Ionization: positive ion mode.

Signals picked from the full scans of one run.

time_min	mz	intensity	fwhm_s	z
14.53	839.493	2.2e1	10	-
14.54	680.486	2.7e1	4	-
14.55	497.308	2.5e1	5	-
14.55	723.474	2.3e1	6	1
14.57	483.275	6.0e1	14	1
14.57	685.122	2.6e1	4	-
14.58	182.963	2.6e1	4	-
14.59	1024.468	2.0e1	5	-
14.60	687.115	2.1e1	3	-
14.60	607.177	2.0e1	6	-
14.61	140.998	3.9e1	10	-
14.61	115.965	2.5e1	6	-
14.62	186.981	2.5e1	5	-
14.63	352.322	3.3e1	5	-
14.63	496.480	2.0e1	4	-
14.64	1021.460	5.5e1	5	-
14.64	966.548	4.8e1	8	-
14.64	537.200	3.0e1	5	-
14.65	483.269	6.5e1	7	1
14.65	685.126	3.5e1	8	-
14.65	578.200	2.9e1	6	-
14.66	738.385	6.1e1	4	-
14.66	314.278	5.1e1	6	-
14.66	636.292	4.2e1	4	-
14.66	639.140	4.2e1	6	-
14.66	616.405	3.1e1	5	-
14.66	145.959	2.6e1	5	-
14.66	367.621	2.1e1	2	-
14.66	987.518	7.2e1	19	-
14.66	497.311	6.4e1	7	-
14.66	542.197	4.5e1	5	-
14.66	968.562	3.8e1	7	-
14.66	668.348	3.3e1	3	-
14.66	245.883	2.4e1	3	-
14.67	290.609	4.8e1	17	-
14.67	617.413	4.2e1	6	-
14.67	947.514	2.9e1	6	-
14.67	1024.478	2.7e1	6	-
14.67	911.295	2.0e1	5	-
14.68	811.379	3.4e1	6	-
14.68	512.228	3.2e1	14	1
14.68	687.117	2.3e1	4	-
14.69	547.400	5.5e1	5	-
14.69	531.406	3.4e1	7	-
14.69	747.415	2.4e1	12	-
14.69	436.363	2.0e1	4	-
14.70	383.185	6.2e1	9	2
14.70	754.510	6.0e1	12	1
14.70	665.354	3.8e1	11	-
14.70	599.409	3.6e1	7	-
14.70	384.186	3.3e1	10	2
14.70	626.317	3.2e1	9	-
14.70	431.230	2.9e1	6	-
14.70	269.175	2.8e1	4	-
14.70	1025.457	2.7e1	7	-
14.70	182.962	2.6e1	5	-
14.70	564.550	2.1e1	5	-
14.71	625.327	7.1e1	12	-
14.71	511.229	3.7e1	14	-
14.71	503.219	2.6e1	15	-
14.71	1043.428	2.0e1	4	-
14.71	449.262	7.6e1	18	-
14.71	967.555	7.4e1	13	-
14.71	1021.455	6.6e1	8	-
14.71	624.815	3.4e1	9	-
14.71	493.209	2.1e1	9	-
14.71	538.537	2.0e1	4	-
14.72	483.276	7.3e1	4	1
14.72	988.521	4.3e1	8	-
14.72	502.221	2.6e1	7	-
14.72	494.468	2.3e1	10	-
14.72	608.606	2.1e1	4	-
14.72	1045.443	1.9e1	8	-
14.73	271.094	7.7e1	21	-
14.73	1023.472	5.7e1	13	-
14.73	543.197	4.6e1	5	-
14.73	291.609	3.1e1	16	-
14.73	527.243	3.1e1	5	-
14.73	304.971	2.8e1	4	-
14.74	839.492	2.5e1	7	-
14.74	536.186	2.2e1	7	-
14.75	624.315	5.3e1	9	-
14.75	578.202	3.1e1	3	-
14.75	990.543	2.5e1	11	-
14.75	606.591	2.0e1	7	-
14.75	482.471	2.0e1	12	-
14.76	692.456	3.3e1	6	-
14.76	655.406	3.1e1	5	-
14.76	685.135	2.8e1	5	-
14.76	522.493	2.4e1	7	-
14.76	468.281	2.2e1	10	-
14.76	592.585	2.0e1	7	-
14.76	634.621	1.9e1	4	-
14.77	691.443	8.2e1	5	-
14.77	625.316	7.4e1	12	-
14.77	743.437	6.2e1	4	-
14.77	497.318	5.3e1	5	-
14.77	744.452	3.6e1	4	-
14.77	811.367	2.8e1	5	-
14.77	749.443	2.2e1	8	-
14.77	530.394	8.8e1	5	-
14.77	705.388	6.6e1	4	-
14.77	728.499	3.5e1	4	-
14.77	269.077	2.9e1	3	-
14.77	1025.481	2.8e1	7	-
14.77	182.965	2.7e1	5	-
14.77	537.185	2.2e1	7	-
14.77	284.911	2.0e1	11	-
14.78	467.273	9.0e1	32	-
14.78	989.540	6.1e1	16	-
14.78	383.189	5.3e1	5	-
14.78	988.539	3.7e1	5	-
14.78	536.513	2.3e1	4	-
14.79	542.198	4.2e1	13	-
14.79	692.441	4.1e1	4	-
14.79	624.326	3.9e1	4	-
14.79	484.478	1.9e1	3	-
14.80	354.334	2.8e1	3	-
14.80	969.568	2.1e1	6	-
14.81	641.121	2.9e1	11	-
14.81	851.527	2.8e1	3	-
14.81	868.558	2.7e1	4	-
14.81	578.194	2.6e1	4	-
14.82	1021.470	4.1e1	7	-
14.82	968.550	3.3e1	11	-
14.82	607.176	2.4e1	5	-
14.82	527.434	2.3e1	3	-
14.82	990.524	2.0e1	6	-
14.83	485.287	4.8e1	19	-
14.83	1023.458	4.4e1	5	-
14.83	548.518	2.1e1	3	-
14.84	302.981	6.8e1	6	-
14.84	566.554	2.7e1	7	-
14.84	540.542	2.5e1	5	-
14.86	636.643	2.7e1	10	-
14.86	546.492	2.5e1	5	-
14.87	967.553	3.8e1	4	-
14.87	527.234	3.5e1	9	-
14.87	582.592	2.4e1	4	-
14.87	988.516	2.3e1	6	-
14.88	543.204	4.4e1	8	-
14.88	480.460	2.1e1	5	-
14.88	245.881	3.7e1	9	-
14.88	496.497	2.5e1	5	-
14.89	506.261	8.6e1	10	-
14.89	639.122	4.1e1	5	-
14.89	304.977	3.2e1	10	-
14.89	685.138	2.9e1	6	-
14.89	433.234	2.6e1	7	-
14.89	526.534	2.4e1	7	-
14.90	989.527	4.4e1	9	-
14.90	596.613	2.6e1	7	-
14.91	165.993	2.5e1	9	-
14.91	616.404	2.2e1	5	-
14.92	580.209	3.4e1	7	-
14.92	520.489	2.8e1	14	-
14.92	506.463	2.6e1	10	-
14.92	482.464	2.5e1	7	-
14.92	602.568	2.1e1	6	-
14.92	544.206	2.0e1	3	-
14.93	284.918	3.4e1	8	-
14.93	608.615	2.7e1	14	-
14.93	829.498	2.5e1	4	-
14.93	642.477	2.5e1	11	-
14.93	590.557	2.2e1	3	-
14.93	526.525	2.2e1	8	-
14.93	468.272	2.8e1	6	-
14.93	767.457	2.6e1	8	-
14.93	494.479	2.4e1	7	-
14.93	687.141	2.3e1	6	-
14.93	691.462	2.0e1	7	-
14.94	536.516	3.1e1	6	-
14.94	560.518	2.7e1	5	-
14.94	568.564	2.2e1	5	-
14.94	532.482	2.1e1	5	-
14.94	632.605	1.9e1	6	-
14.95	145.957	3.7e1	8	-
14.95	101.069	3.5e1	6	-
14.95	508.486	3.3e1	8	-
14.95	182.966	3.3e1	4	-
14.95	991.536	2.1e1	6	-
14.96	580.583	2.9e1	17	-
14.97	354.336	8.7e1	6	1
14.97	302.977	7.7e1	10	-
14.97	336.327	5.9e1	4	-
14.97	641.122	3.7e1	7	-
14.98	542.205	4.5e1	10	-
14.98	429.263	3.9e1	3	-
14.98	510.511	2.9e1	7	-
14.98	622.619	2.9e1	6	-
14.98	522.501	2.8e1	17	-
14.99	263.238	4.8e1	3	-
14.99	616.418	2.7e1	3	-
14.99	790.522	2.7e1	4	-
14.99	829.512	6.1e1	4	1
14.99	338.177	4.1e1	4	-
14.99	145.959	3.7e1	2	-
14.99	639.397	2.6e1	5	-
14.99	100.960	2.1e1	7	-
15.00	548.524	2.9e1	10	-
15.00	604.583	2.9e1	12	-
15.00	582.588	2.4e1	6	-
15.01	485.289	5.0e1	18	-
15.01	592.581	3.0e1	11	-
15.01	616.407	2.6e1	3	-
15.01	650.650	2.4e1	3	-
15.02	538.537	3.7e1	7	-
15.02	599.420	3.0e1	12	-
15.02	271.093	2.9e1	7	-
15.02	468.280	2.4e1	5	-
15.02	595.594	2.2e1	5	-
15.02	114.014	2.1e1	13	-
15.03	138.978	3.1e1	4	-
15.04	510.504	3.4e1	6	-
15.04	304.971	3.3e1	14	-
15.04	534.507	3.3e1	12	-
15.04	559.384	2.5e1	3	-
15.04	579.564	2.0e1	6	-
15.04	182.966	4.6e1	3	-
15.04	622.630	3.5e1	5	-
15.04	494.473	2.9e1	5	-
15.04	110.020	2.8e1	13	-
15.04	540.555	2.6e1	13	-
15.04	554.426	2.4e1	5	-
15.05	580.575	3.4e1	6	-
15.05	506.471	2.9e1	7	-
15.05	520.487	2.7e1	5	-
15.05	610.627	2.7e1	6	-
15.05	100.958	2.6e1	7	-
15.05	531.267	2.3e1	6	-
15.06	524.510	3.4e1	4	-
15.06	967.558	2.0e1	7	-
15.07	737.484	4.7e1	4	-
15.07	145.957	4.7e1	13	-
15.07	598.459	3.3e1	6	-
15.07	270.098	3.2e1	5	-
15.07	620.266	2.8e1	3	-
15.07	532.488	2.8e1	6	-
15.07	687.132	2.6e1	8	-
15.07	433.242	2.4e1	2	-
15.07	648.643	2.3e1	14	-
15.08	533.418	6.9e1	8	-
15.08	730.510	4.2e1	7	-
15.08	582.599	2.9e1	7	-
15.08	603.412	2.7e1	5	-
15.08	767.451	2.4e1	7	1
15.09	138.982	3.2e1	4	-
15.09	385.201	2.5e1	3	-
15.09	599.422	2.3e1	11	-
15.10	467.278	7.3e1	13	-
15.10	302.981	6.2e1	8	-
15.10	449.262	4.8e1	8	1
15.10	142.993	4.1e1	16	-
15.10	604.577	3.9e1	9	-
15.10	510.496	2.9e1	4	-
15.10	582.225	2.0e1	5	-
15.10	167.990	2.0e1	24	-
15.10	308.297	8.5e1	5	-
15.10	733.456	5.9e1	5	-
15.10	145.959	4.9e1	5	-
15.10	508.490	4.3e1	5	-
15.10	559.378	3.5e1	5	-
15.10	622.631	3.2e1	2	-
15.10	578.562	3.2e1	5	-
15.10	114.018	2.5e1	6	-
15.11	534.494	4.2e1	4	1
15.11	560.521	3.1e1	7	-
15.11	546.507	3.0e1	17	-
15.11	676.658	2.9e1	7	-
15.12	542.212	4.7e1	8	-
15.12	580.213	3.3e1	13	-
15.12	578.562	3.2e1	5	-
15.12	494.476	2.9e1	5	-
15.12	239.237	2.4e1	5	-
15.12	554.577	2.4e1	3	-
15.12	575.536	2.1e1	7	-
15.12	518.467	2.1e1	6	-
15.13	314.277	7.6e1	4	-
15.13	186.983	5.6e1	38	-
15.13	536.525	4.1e1	5	-
15.13	641.122	3.6e1	6	-
15.13	524.517	3.5e1	3	-
15.13	648.651	3.3e1	4	-
15.13	114.015	2.5e1	17	-
15.13	629.169	2.4e1	6	-
15.13	628.579	2.4e1	6	-
15.13	600.557	2.3e1	8	-
15.13	468.454	2.0e1	4	-
15.14	991.559	4.0e1	6	1
15.14	512.526	2.9e1	7	-
15.14	572.508	2.1e1	5	-
15.14	1013.537	2.0e1	6	-
15.15	142.991	4.5e1	26	-
15.15	510.507	3.9e1	4	-
15.15	284.912	3.9e1	13	-
15.15	594.591	3.3e1	10	-
15.15	506.474	3.0e1	13	-
15.15	621.606	2.4e1	5	-
15.15	543.204	7.7e1	15	1
15.15	186.979	5.7e1	6	-
15.15	509.274	4.2e1	11	-
15.15	117.961	3.2e1	22	-
15.15	498.502	2.7e1	11	-
15.15	661.641	2.3e1	7	-
15.15	337.273	2.1e1	4	-
15.15	518.474	2.0e1	13	-
15.16	715.196	2.1e1	5	-
15.17	496.486	4.2e1	23	-
15.17	678.471	3.9e1	4	-
15.17	540.544	3.1e1	4	-
15.17	632.615	3.0e1	14	1
15.17	546.487	2.5e1	4	-
15.17	531.270	2.4e1	5	-
15.18	592.574	4.5e1	2	-
15.18	101.507	4.3e1	36	-
15.18	138.980	3.0e1	7	-
15.18	482.470	2.7e1	15	-
15.19	165.991	4.5e1	5	-
15.19	606.598	3.5e1	19	-
15.19	512.511	2.7e1	10	-
15.19	610.625	2.6e1	2	-
15.19	975.576	2.6e1	5	-
15.19	338.347	2.2e1	6	-
15.19	928.243	2.0e1	4	-
15.20	871.503	7.3e1	4	1
15.20	620.610	4.7e1	15	-
15.20	967.570	2.4e1	7	-
15.20	515.354	6.0e1	9	-
15.20	465.260	3.4e1	5	-
15.20	616.582	3.3e1	9	-
15.20	650.656	3.0e1	5	-
15.21	144.985	4.9e1	15	-
15.21	608.603	3.7e1	6	-
15.21	634.622	3.6e1	15	-
15.21	114.018	3.1e1	12	-
15.21	624.643	3.1e1	7	-
15.21	595.606	2.3e1	3	-
15.21	652.674	2.1e1	7	-
15.21	1013.517	2.0e1	4	1
15.22	113.015	9.0e1	45	-
15.22	302.978	4.8e1	3	-
15.22	101.965	2.2e1	8	-
15.22	313.914	2.0e1	3	-
15.23	591.258	8.6e1	5	1
15.23	538.528	4.3e1	15	-
15.23	582.590	3.6e1	8	-
15.23	480.453	2.5e1	5	-
15.23	969.553	2.4e1	6	-
15.24	115.966	7.1e1	26	-
15.24	650.644	3.2e1	7	-
15.24	100.956	2.9e1	7	-
15.25	662.655	3.7e1	8	-
15.25	586.535	2.7e1	8	-
15.25	644.614	2.5e1	13	-
15.25	641.124	2.4e1	3	-
15.25	125.972	2.3e1	3	-
15.25	286.899	2.2e1	5	-
15.25	565.556	2.2e1	3	-
15.26	606.601	4.5e1	7	1
15.26	284.910	3.7e1	23	-
15.26	541.555	2.4e1	4	-
15.26	561.525	2.0e1	8	-
15.26	485.288	4.8e1	15	-
15.26	578.564	4.5e1	10	-
15.26	664.675	3.9e1	7	-
15.26	534.505	3.9e1	13	-
15.26	596.606	3.7e1	5	-
15.26	531.268	3.0e1	4	-
15.26	630.588	2.9e1	5	-
15.26	472.335	2.6e1	8	-
15.26	660.648	2.6e1	11	-
15.26	156.992	2.2e1	9	-
15.27	565.545	2.6e1	3	-
15.28	471.324	6.0e1	5	-
15.28	144.986	5.4e1	5	-
15.28	608.615	4.6e1	16	-
15.28	560.525	3.6e1	6	-
15.28	624.633	3.5e1	6	-
15.28	465.265	2.7e1	4	-
15.28	571.487	2.1e1	7	-
15.29	140.995	8.9e1	33	-
15.29	529.252	7.1e1	38	-
15.29	623.632	3.0e1	15	-
15.29	690.689	2.4e1	7	-
15.30	243.886	7.2e1	17	-
15.30	100.012	6.5e1	33	-
15.30	543.203	5.2e1	9	-
15.30	526.532	3.6e1	15	-
15.30	765.482	3.0e1	6	1
15.30	991.546	2.9e1	9	-
15.30	600.544	2.6e1	4	-
15.30	572.516	2.4e1	8	-
15.30	651.659	2.3e1	6	-
15.31	112.517	9.2e1	42	-
15.31	423.311	7.6e1	4	-
15.31	463.300	4.9e1	3	-
15.31	566.566	4.5e1	7	-
15.31	560.135	3.4e1	3	-
15.31	512.520	3.1e1	5	-
15.31	413.264	2.4e1	7	-
